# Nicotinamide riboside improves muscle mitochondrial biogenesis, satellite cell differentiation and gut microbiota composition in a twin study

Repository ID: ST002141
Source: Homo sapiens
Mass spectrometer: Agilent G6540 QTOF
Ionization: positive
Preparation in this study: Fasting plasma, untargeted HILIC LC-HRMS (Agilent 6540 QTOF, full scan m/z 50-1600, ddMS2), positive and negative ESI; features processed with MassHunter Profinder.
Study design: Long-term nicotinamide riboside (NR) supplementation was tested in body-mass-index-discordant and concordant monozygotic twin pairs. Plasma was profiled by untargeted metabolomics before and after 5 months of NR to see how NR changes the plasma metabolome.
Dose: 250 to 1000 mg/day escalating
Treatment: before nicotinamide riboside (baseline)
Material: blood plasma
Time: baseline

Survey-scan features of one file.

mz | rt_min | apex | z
542.821 | 8.14 | 6.0e2 | -
375.877 | 8.14 | 4.3e2 | -
429.238 | 8.14 | 3.9e2 | -
84.959 | 8.15 | 2.0e3 | -
552.789 | 8.15 | 7.8e2 | -
412.864 | 8.15 | 7.4e2 | -
145.076 | 8.15 | 6.3e2 | -
316.319 | 8.15 | 4.2e2 | -
359.903 | 8.16 | 1.7e3 | -
323.932 | 8.16 | 9.1e2 | -
552.796 | 8.16 | 6.4e2 | -
464.806 | 8.16 | 5.9e2 | -
594.766 | 8.16 | 5.1e2 | -
218.910 | 8.16 | 3.9e2 | -
516.821 | 8.17 | 6.6e2 | -
105.042 | 8.17 | 5.1e2 | -
646.776 | 8.17 | 4.4e2 | -
142.097 | 8.18 | 7.1e2 | -
245.914 | 8.18 | 5.9e2 | -
165.111 | 8.18 | 4.5e2 | -
439.382 | 8.20 | 4.2e2 | -
546.485 | 8.20 | 3.9e2 | -
143.117 | 8.21 | 7.8e2 | -
188.919 | 8.21 | 5.3e2 | -
427.888 | 8.21 | 4.9e2 | -
336.320 | 8.22 | 6.6e2 | -
145.076 | 8.22 | 6.2e2 | -
112.040 | 8.22 | 5.0e2 | -
199.130 | 8.23 | 8.2e2 | -
203.061 | 8.23 | 4.2e2 | -
496.419 | 8.24 | 7.1e2 | -
227.174 | 8.24 | 6.6e2 | -
266.223 | 8.25 | 4.6e2 | -
151.035 | 8.26 | 4.0e2 | -
537.535 | 8.27 | 1.0e3 | -
364.958 | 8.27 | 4.8e2 | -
540.452 | 8.27 | 4.3e2 | -
298.878 | 8.27 | 4.2e2 | -
193.973 | 8.28 | 1.1e3 | -
199.132 | 8.28 | 6.1e2 | -
358.367 | 8.28 | 5.9e2 | -
230.890 | 8.28 | 5.8e2 | -
157.170 | 8.28 | 4.7e2 | -
123.055 | 8.28 | 4.0e2 | -
226.180 | 8.28 | 4.0e2 | -
225.132 | 8.29 | 8.6e2 | -
152.947 | 8.29 | 7.0e2 | -
395.355 | 8.29 | 4.4e2 | -
419.317 | 8.29 | 4.3e2 | -
271.916 | 8.30 | 9.0e2 | -
212.144 | 8.30 | 5.1e2 | -
261.960 | 8.30 | 3.9e2 | -
709.512 | 8.31 | 3.9e2 | -
708.506 | 8.32 | 4.4e2 | -
114.054 | 8.33 | 4.6e2 | -
540.445 | 8.34 | 6.3e2 | -
308.297 | 8.34 | 4.5e2 | -
350.326 | 8.36 | 7.7e2 | -
395.353 | 8.36 | 5.0e2 | -
211.002 | 8.36 | 4.0e2 | -
218.979 | 8.37 | 6.1e2 | -
679.507 | 8.37 | 3.9e2 | -
527.433 | 8.38 | 5.3e2 | -
378.980 | 8.39 | 1.9e3 | -
503.959 | 8.39 | 1.3e3 | -
600.467 | 8.39 | 5.3e2 | -
384.401 | 8.39 | 4.9e2 | -
316.321 | 8.39 | 4.4e2 | -
142.096 | 8.40 | 7.1e2 | -
462.934 | 8.40 | 6.5e2 | -
519.931 | 8.40 | 4.4e2 | -
476.949 | 8.40 | 4.2e2 | -
114.065 | 8.40 | 4.1e2 | -
446.965 | 8.40 | 3.9e2 | -
271.916 | 8.41 | 7.6e2 | -
225.131 | 8.41 | 6.3e2 | -
165.112 | 8.41 | 4.8e2 | -
223.216 | 8.44 | 5.0e2 | -
195.149 | 8.44 | 4.4e2 | -
226.159 | 8.45 | 6.5e2 | -
384.351 | 8.45 | 5.3e2 | -
393.291 | 8.45 | 4.0e2 | -
203.063 | 8.46 | 5.2e2 | -
340.351 | 8.46 | 4.4e2 | -
584.474 | 8.46 | 4.1e2 | -
193.142 | 8.47 | 8.8e2 | -
119.090 | 8.48 | 1.2e3 | -
229.199 | 8.48 | 5.0e2 | -
527.434 | 8.48 | 4.5e2 | -
571.460 | 8.49 | 5.3e2 | -
272.232 | 8.49 | 4.7e2 | -
336.317 | 8.50 | 5.1e2 | -
369.384 | 8.50 | 4.5e2 | -
177.957 | 8.50 | 3.8e2 | -
208.134 | 8.51 | 7.7e2 | -
114.054 | 8.51 | 3.9e2 | -
239.149 | 8.52 | 4.8e2 | -
235.000 | 8.53 | 1.6e3 | -
424.358 | 8.53 | 6.6e2 | -
142.097 | 8.54 | 6.6e2 | -
210.159 | 8.54 | 4.6e2 | -
311.311 | 8.54 | 4.4e2 | -
439.383 | 8.54 | 4.4e2 | -
227.177 | 8.55 | 6.8e2 | -
208.132 | 8.55 | 6.1e2 | -
90.935 | 8.55 | 5.1e2 | -
212.143 | 8.56 | 6.8e2 | -
195.185 | 8.56 | 5.9e2 | -
707.491 | 8.56 | 4.3e2 | -
336.324 | 8.57 | 4.6e2 | -
239.081 | 8.58 | 5.1e2 | -
136.111 | 8.61 | 9.1e2 | -
151.035 | 8.63 | 4.9e2 | -
358.367 | 8.64 | 4.9e2 | -
364.341 | 8.65 | 7.6e2 | -
266.222 | 8.65 | 4.1e2 | -
496.416 | 8.66 | 5.4e2 | -
112.039 | 8.67 | 5.8e2 | -
143.117 | 8.67 | 5.0e2 | -
243.287 | 8.67 | 4.3e2 | -
377.322 | 8.67 | 3.8e2 | -
279.161 | 8.68 | 6.9e2 | -
565.566 | 8.68 | 4.8e2 | -
212.142 | 8.69 | 4.7e2 | -
124.039 | 8.69 | 4.7e2 | -
229.199 | 8.69 | 4.3e2 | -
227.174 | 8.70 | 7.6e2 | -
237.232 | 8.70 | 5.9e2 | -
162.126 | 8.70 | 4.3e2 | -
276.196 | 8.71 | 8.9e2 | -
393.289 | 8.71 | 4.8e2 | -
157.133 | 8.71 | 4.3e2 | -
468.389 | 8.72 | 7.0e2 | -
380.337 | 8.72 | 6.9e2 | -
273.254 | 8.72 | 3.9e2 | -
226.159 | 8.73 | 6.1e2 | -
226.179 | 8.73 | 4.9e2 | -
282.906 | 8.74 | 7.0e2 | -
708.507 | 8.74 | 5.9e2 | 1
395.165 | 8.74 | 4.1e2 | -
208.132 | 8.75 | 6.8e2 | -
419.316 | 8.75 | 5.0e2 | -
151.036 | 8.75 | 4.2e2 | -
316.321 | 8.76 | 5.1e2 | -
170.127 | 8.76 | 4.5e2 | -
428.335 | 8.77 | 4.8e2 | -
584.472 | 8.77 | 4.3e2 | -
369.384 | 8.77 | 4.0e2 | -
312.363 | 8.78 | 1.2e3 | -
408.367 | 8.80 | 9.1e2 | -
152.118 | 8.80 | 8.5e2 | -
111.055 | 8.80 | 4.7e2 | -
325.199 | 8.80 | 3.9e2 | -
437.346 | 8.82 | 8.8e2 | -
340.347 | 8.82 | 3.8e2 | -
112.039 | 8.83 | 5.9e2 | -
139.050 | 8.83 | 3.9e2 | -
675.673 | 8.84 | 4.1e2 | -
103.051 | 8.85 | 4.7e2 | -
289.293 | 8.86 | 5.2e2 | -
424.363 | 8.87 | 6.4e2 | -
413.265 | 8.87 | 5.6e2 | -
137.071 | 8.88 | 4.9e2 | -
111.055 | 8.88 | 4.5e2 | -
313.364 | 8.88 | 4.3e2 | -
496.416 | 8.88 | 4.2e2 | -
425.364 | 8.90 | 4.5e2 | -
428.382 | 8.90 | 4.1e2 | -
133.076 | 8.90 | 4.0e2 | -
251.185 | 8.90 | 3.9e2 | -
218.983 | 8.91 | 4.1e2 | -
227.176 | 8.92 | 9.6e2 | -
384.402 | 8.92 | 6.6e2 | -
145.986 | 8.92 | 5.2e2 | -
322.284 | 8.93 | 5.9e2 | -
364.343 | 8.93 | 4.7e2 | -
128.082 | 8.93 | 4.4e2 | -
239.148 | 8.94 | 5.1e2 | -
439.382 | 8.94 | 4.2e2 | -
780.636 | 8.95 | 5.4e2 | -
157.134 | 8.95 | 4.1e2 | -
243.287 | 8.95 | 3.9e2 | -
244.191 | 8.96 | 8.1e2 | -
340.351 | 8.96 | 5.5e2 | -
123.055 | 8.96 | 5.1e2 | -
600.466 | 8.96 | 4.8e2 | -
282.905 | 8.97 | 5.5e2 | -
284.295 | 8.98 | 6.9e2 | -
199.130 | 8.98 | 6.2e2 | -
103.050 | 8.99 | 4.9e2 | -
193.143 | 9.01 | 9.0e2 | -
165.112 | 9.01 | 7.2e2 | -
369.386 | 9.01 | 5.0e2 | -
157.169 | 9.02 | 4.4e2 | -
147.982 | 9.02 | 4.2e2 | -
242.221 | 9.02 | 4.1e2 | -
123.085 | 9.03 | 7.7e2 | -
218.980 | 9.03 | 4.7e2 | -
90.935 | 9.03 | 3.9e2 | -
393.287 | 9.04 | 5.1e2 | -
